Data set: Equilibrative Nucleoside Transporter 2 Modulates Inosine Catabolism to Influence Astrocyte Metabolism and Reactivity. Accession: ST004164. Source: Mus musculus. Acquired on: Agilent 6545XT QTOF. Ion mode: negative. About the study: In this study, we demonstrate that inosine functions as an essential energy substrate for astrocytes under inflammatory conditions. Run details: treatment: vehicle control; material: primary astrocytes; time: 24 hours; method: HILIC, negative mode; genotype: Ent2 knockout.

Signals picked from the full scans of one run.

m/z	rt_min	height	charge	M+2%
85.0	3.99	6.2e2	-	-
100.9	4.00	4.7e3	-	-
101.1	4.00	7.1e2	-	-
128.0	4.00	4.7e2	-	-
183.0	4.01	6.2e2	-	-
104.0	4.07	2.0e3	-	-
77.0	4.09	6.9e2	-	-
99.0	4.12	7.1e2	-	-
243.1	4.12	6.4e2	-	-
161.0	4.12	4.0e2	-	-
171.0	4.13	7.0e2	-	-
168.0	4.13	3.8e2	-	-
242.1	4.14	1.4e4	-	-
316.1	4.14	4.8e3	1	-
61.0	4.18	4.4e2	-	-
85.0	4.21	2.0e4	1	13
129.0	4.21	1.5e3	-	-
167.0	4.21	4.0e2	-	-
131.0	4.22	6.8e2	-	-
536.1	4.27	1.2e3	-	-
214.0	4.27	6.9e3	1	-
79.0	4.27	1.6e3	-	-
140.0	4.27	9.4e2	-	-
100.9	4.29	4.3e3	-	-
83.0	4.29	1.4e3	-	-
98.9	4.30	1.6e4	-	-
320.1	4.30	3.9e2	-	-
179.1	4.37	6.5e4	1	1
161.0	4.37	3.8e3	-	-
87.0	4.37	3.8e3	-	-
359.1	4.37	9.5e2	-	-
125.0	4.38	1.1e3	-	-
99.0	4.38	1.0e3	-	-
71.0	4.38	7.3e2	-	-
239.1	4.39	3.9e2	-	-
117.0	4.42	1.5e3	-	-
73.0	4.45	6.7e3	-	-
459.0	4.46	5.2e2	-	-
103.0	4.47	8.9e2	-	-
421.1	4.47	7.8e3	1	7
